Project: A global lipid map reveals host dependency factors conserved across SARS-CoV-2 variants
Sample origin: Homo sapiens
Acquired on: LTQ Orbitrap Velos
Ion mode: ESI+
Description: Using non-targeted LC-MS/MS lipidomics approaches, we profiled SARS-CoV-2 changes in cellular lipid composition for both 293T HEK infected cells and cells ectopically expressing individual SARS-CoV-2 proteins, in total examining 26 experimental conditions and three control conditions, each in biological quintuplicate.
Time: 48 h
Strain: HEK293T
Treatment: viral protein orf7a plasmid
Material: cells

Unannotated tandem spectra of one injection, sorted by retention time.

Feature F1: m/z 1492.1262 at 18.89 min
above 20% of base peak at m/z 732.592, 733.608, 734.608, 758.590, 759.575, 760.579.
below 20% at m/z 746.557, 747.629, 748.661, 772.562, 773.583, 774.680, 915.725, 916.607, 917.672, 941.446, 942.681, 943.673, 1432.594, 1433.272.

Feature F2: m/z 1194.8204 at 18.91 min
above 20% of base peak at m/z 563.335, 619.382, 675.451, 729.304, 731.510, 784.719, 785.508, 840.938, 897.074.
below 20% at m/z 726.596, 728.147, 732.130, 782.862, 786.814, 787.602, 838.694, 842.248, 843.674, 894.956, 895.590, 899.673, 952.583, 953.537.

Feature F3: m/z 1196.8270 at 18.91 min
above 20% of base peak at m/z 219.175, 220.179, 563.230, 564.233, 565.235, 619.293, 620.296, 621.299, 675.356, 676.359, 677.362, 731.419, 732.422, 733.425, 788.484, 789.488, 844.548, 845.551, 901.613.
below 20% at m/z 205.123, 415.177, 416.180, 472.244, 712.284, 730.295, 731.301, 787.482, 900.611.

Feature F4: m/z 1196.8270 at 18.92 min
above 20% of base peak at m/z 619.317, 620.339, 675.397, 676.406, 729.185, 730.265, 731.399, 732.447, 785.231, 786.276, 787.387, 841.070, 842.286, 843.375, 897.026, 898.227, 899.376.
below 20% at m/z 563.271, 564.261, 677.418, 733.497, 783.718, 788.533, 839.603, 844.640, 900.647, 953.484, 954.461.

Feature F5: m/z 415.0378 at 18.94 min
above 20% of base peak at m/z 107.050, 344.978, 415.038.
below 20% at m/z 91.058, 101.060, 121.065, 149.060, 159.081, 201.092, 219.102, 249.113, 267.123, 309.135, 326.966.

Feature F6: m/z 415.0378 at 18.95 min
above 20% of base peak at m/z 107.097, 159.205, 213.163, 219.184, 249.231, 309.249, 327.004, 396.689.
below 20% at m/z 100.985, 149.096, 161.121, 183.125, 191.102, 201.069, 231.292, 267.139, 293.332, 344.905, 354.408, 358.280, 367.189, 385.694, 398.996.

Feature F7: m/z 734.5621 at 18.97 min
above 20% of base peak at m/z 184.047, 185.064.
below 20% at m/z 186.021.

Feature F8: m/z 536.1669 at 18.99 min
above 20% of base peak at m/z 149.046, 167.056, 281.052, 299.063, 415.038.
below 20% at m/z 91.058, 221.085, 223.065, 225.043, 239.096, 326.966, 341.019, 344.978, 355.072, 359.030, 503.111.

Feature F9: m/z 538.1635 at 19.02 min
above 20% of base peak at m/z 149.046, 167.056, 281.052, 283.050, 299.063, 300.064, 301.061, 346.976, 361.028, 417.036.
below 20% at m/z 91.058, 150.045, 151.042, 168.057, 169.053, 221.084, 223.065, 224.065, 225.061, 239.095, 282.053, 343.016, 344.977, 345.978, 359.030, 360.030, 415.037, 416.037.

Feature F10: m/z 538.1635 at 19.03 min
above 20% of base peak at m/z 283.033, 505.026, 521.112.
below 20% at m/z 281.036, 282.010, 417.034, 520.144.

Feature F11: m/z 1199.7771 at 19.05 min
above 20% of base peak at m/z 921.583, 922.606.
below 20% at m/z 565.356, 621.375, 677.481, 678.409, 730.327, 731.257, 732.284, 733.362, 734.457, 735.571, 785.963, 787.204, 788.307, 789.317, 842.335, 843.238, 844.262, 845.348, 898.561, 899.666, 900.714, 901.563.

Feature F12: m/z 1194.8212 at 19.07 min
above 20% of base peak at m/z 563.266, 619.350, 675.411, 729.156, 731.469, 784.914, 841.181, 897.340.
below 20% at m/z 727.175, 727.890, 785.934, 786.752, 787.513, 838.469, 839.478, 840.164, 842.036, 843.495, 894.606, 895.693, 896.531, 899.638, 935.521, 952.469, 953.420.

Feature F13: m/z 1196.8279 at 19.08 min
above 20% of base peak at m/z 133.084, 134.172, 184.071, 197.994, 200.140, 211.823, 219.176, 234.969, 239.976, 313.158, 441.527, 459.964, 563.229, 564.235, 565.239, 599.136, 620.297, 632.584, 645.404, 676.355, 677.361, 732.416, 733.432, 743.315, 857.856, 947.801, 948.833, 1141.189.

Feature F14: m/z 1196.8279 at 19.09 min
above 20% of base peak at m/z 564.250, 620.290, 675.349, 676.377, 729.250, 730.254, 731.340, 732.424, 733.389, 785.309, 786.225, 787.221, 840.758, 841.430, 842.283, 843.291, 897.410, 898.391, 899.389.
below 20% at m/z 563.292, 619.294, 677.474, 727.882, 784.373, 788.507, 900.630, 919.588, 954.544.

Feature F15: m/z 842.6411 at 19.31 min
above 20% of base peak at m/z 760.548, 783.616, 784.633.
below 20% at m/z 184.076, 558.344, 655.643, 656.635, 657.728, 659.605, 701.668, 782.661, 785.633.

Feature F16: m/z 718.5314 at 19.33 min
above 20% of base peak at m/z 577.530.
below 20% at m/z 575.532, 576.648.

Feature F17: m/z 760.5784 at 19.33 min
above 20% of base peak at m/z 184.074, 185.078.
below 20% at m/z 186.078.

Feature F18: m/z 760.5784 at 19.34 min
above 20% of base peak at m/z 184.028, 185.044.
below 20% at m/z 186.037, 413.202, 441.282, 478.256, 506.315, 701.673, 717.514.

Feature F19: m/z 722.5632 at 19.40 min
above 20% of base peak at m/z 184.074, 185.078.
below 20% at m/z 186.078, 722.558.

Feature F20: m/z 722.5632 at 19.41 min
above 20% of base peak at m/z 184.022, 185.044.
below 20% at m/z 186.032, 598.541, 705.577.

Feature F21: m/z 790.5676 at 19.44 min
above 20% of base peak at m/z 184.083, 605.646, 648.629, 649.621, 746.591.
below 20% at m/z 550.494, 647.639, 666.654, 745.662, 747.577.

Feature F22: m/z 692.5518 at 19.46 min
above 20% of base peak at m/z 184.074, 185.078.
below 20% at m/z 184.054, 186.078, 692.554.

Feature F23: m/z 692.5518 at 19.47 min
above 20% of base peak at m/z 183.993, 185.000.
below 20% at m/z 186.022, 451.320, 452.434, 649.636.

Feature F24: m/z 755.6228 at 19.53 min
above 20% of base peak at m/z 184.011, 185.025.
below 20% at m/z 186.023, 571.528, 572.465, 695.394, 696.474.

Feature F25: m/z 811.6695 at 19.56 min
above 20% of base peak at m/z 184.052, 753.649.
below 20% at m/z 185.058, 186.142, 207.949, 463.298, 464.294, 506.292, 507.385, 528.312, 529.382, 605.664, 627.855, 633.858, 713.623, 714.682, 751.710, 752.761, 767.552, 768.472, 769.529, 793.426, 794.557.

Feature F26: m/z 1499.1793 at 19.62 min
above 20% of base peak at m/z 746.673, 747.664, 753.668, 754.708.
below 20% at m/z 716.580, 746.068, 760.673, 761.720, 767.694, 768.744, 784.714, 929.571, 930.700, 936.910, 937.891, 1440.321, 1441.344.

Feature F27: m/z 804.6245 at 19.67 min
above 20% of base peak at m/z 184.074.
below 20% at m/z 91.064, 95.086, 102.054, 176.823, 185.051, 256.154, 264.956, 274.278, 300.080, 335.744, 345.347, 430.358, 504.348, 524.708, 602.498, 605.553, 613.180, 619.565, 643.150, 663.541, 769.101.

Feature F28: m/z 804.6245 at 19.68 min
above 20% of base peak at m/z 605.590, 619.625, 663.577, 746.607.
below 20% at m/z 184.042, 676.039, 744.628, 745.611, 747.507, 761.609.

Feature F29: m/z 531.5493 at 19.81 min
above 20% of base peak at m/z 271.314, 289.324.
below 20% at m/z 121.899, 146.049, 242.248, 256.290, 259.314, 269.181, 341.294, 365.761, 475.033, 513.533.

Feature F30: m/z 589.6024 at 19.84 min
above 20% of base peak at m/z 135.153, 513.711, 531.677.
below 20% at m/z 171.155, 251.282, 278.233, 448.460, 470.405, 529.669, 531.043, 532.349, 533.279, 553.636, 571.378.

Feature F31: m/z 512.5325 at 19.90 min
above 20% of base peak at m/z 270.307, 288.318, 289.324, 512.534.
below 20% at m/z 242.249, 258.307, 270.283, 271.313, 428.385, 494.524, 507.685.

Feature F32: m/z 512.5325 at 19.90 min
above 20% of base peak at m/z 270.332, 271.333, 494.601, 495.584.
below 20% at m/z 254.285, 288.337, 483.675, 493.820.

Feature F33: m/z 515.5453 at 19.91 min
above 20% of base peak at m/z 289.360, 497.596.
below 20% at m/z 254.313, 291.358.

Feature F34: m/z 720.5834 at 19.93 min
above 20% of base peak at m/z 184.074, 185.078.
below 20% at m/z 186.079.

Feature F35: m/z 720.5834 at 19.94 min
above 20% of base peak at m/z 184.029, 185.042.
below 20% at m/z 186.032.

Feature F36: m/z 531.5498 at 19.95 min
above 20% of base peak at m/z 271.313, 289.325.
below 20% at m/z 98.900, 99.125, 105.001, 125.833, 126.115, 156.988, 171.046, 172.014, 184.069, 204.768, 211.955, 236.090, 253.310, 259.312, 320.694, 322.984, 413.113, 457.894, 460.456, 471.825, 472.379, 473.453, 477.841.

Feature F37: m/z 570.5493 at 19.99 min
above 20% of base peak at m/z 225.236, 254.305, 272.341.
below 20% at m/z 121.092, 135.070, 137.116, 149.129, 153.081, 163.171, 172.207, 207.265, 328.397, 496.668, 514.609.

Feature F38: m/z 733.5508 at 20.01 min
above 20% of base peak at m/z 120.967, 164.009, 570.549, 592.531, 690.508.
below 20% at m/z 145.998, 184.074, 225.222, 272.298, 401.208, 419.218, 448.283, 610.541, 733.551.

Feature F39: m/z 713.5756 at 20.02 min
above 20% of base peak at m/z 572.574.
below 20% at m/z 570.591, 571.607.

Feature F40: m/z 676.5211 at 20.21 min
above 20% of base peak at m/z 311.259, 312.263, 313.266.
below 20% at m/z 95.086, 97.102, 109.102, 111.118, 121.102, 124.938, 135.118, 136.121, 184.072, 237.224, 238.227, 266.285, 267.288, 268.293, 308.296, 312.236, 364.262, 365.266, 366.268, 535.509.

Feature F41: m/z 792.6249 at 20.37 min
above 20% of base peak at m/z 607.639, 651.573, 733.641, 734.638.
below 20% at m/z 184.067, 605.659, 606.675, 732.492, 735.413, 749.522, 774.720.

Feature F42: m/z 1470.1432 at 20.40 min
above 20% of base peak at m/z 734.643, 735.667, 736.665.
below 20% at m/z 748.676, 749.708, 750.645, 917.852, 918.683, 919.726, 1410.553, 1411.349.

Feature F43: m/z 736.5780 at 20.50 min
above 20% of base peak at m/z 184.074, 185.078.
below 20% at m/z 184.094, 186.079.

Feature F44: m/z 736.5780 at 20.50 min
above 20% of base peak at m/z 184.038, 185.039.
below 20% at m/z 186.050.

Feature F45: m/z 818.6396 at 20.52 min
above 20% of base peak at m/z 184.049, 760.584.
below 20% at m/z 480.432, 578.400, 633.678, 677.658, 758.836.

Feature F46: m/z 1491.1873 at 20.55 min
above 20% of base peak at m/z 731.651, 760.622, 943.647.
below 20% at m/z 730.771, 745.494, 761.505, 774.655, 942.327.

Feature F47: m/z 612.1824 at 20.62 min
above 20% of base peak at m/z 149.045, 221.085, 239.096, 285.011, 299.063, 355.071, 356.072, 357.069.
below 20% at m/z 91.058, 167.056, 222.086, 223.082, 240.096, 241.093, 281.052, 283.050, 286.011, 287.008, 300.063, 301.060, 346.975, 400.985, 402.984, 416.040, 417.036, 419.998, 420.995, 491.055.

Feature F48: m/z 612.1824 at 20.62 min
above 20% of base peak at m/z 355.193, 356.173, 357.160.
below 20% at m/z 221.177, 223.145, 267.118, 269.138, 281.153, 282.142, 283.111, 371.183, 372.180, 373.188, 491.155, 578.258, 579.217, 595.286.

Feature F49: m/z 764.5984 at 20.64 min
above 20% of base peak at m/z 184.074, 185.077, 186.078.
below 20% at m/z 125.000, 187.082, 188.083.

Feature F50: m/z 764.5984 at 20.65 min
above 20% of base peak at m/z 184.012, 185.063, 186.130.
below 20% at m/z 187.134, 623.648.

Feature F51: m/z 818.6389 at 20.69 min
above 20% of base peak at m/z 677.566, 760.612.
below 20% at m/z 184.088, 633.650, 634.638, 678.170, 758.514, 759.972.
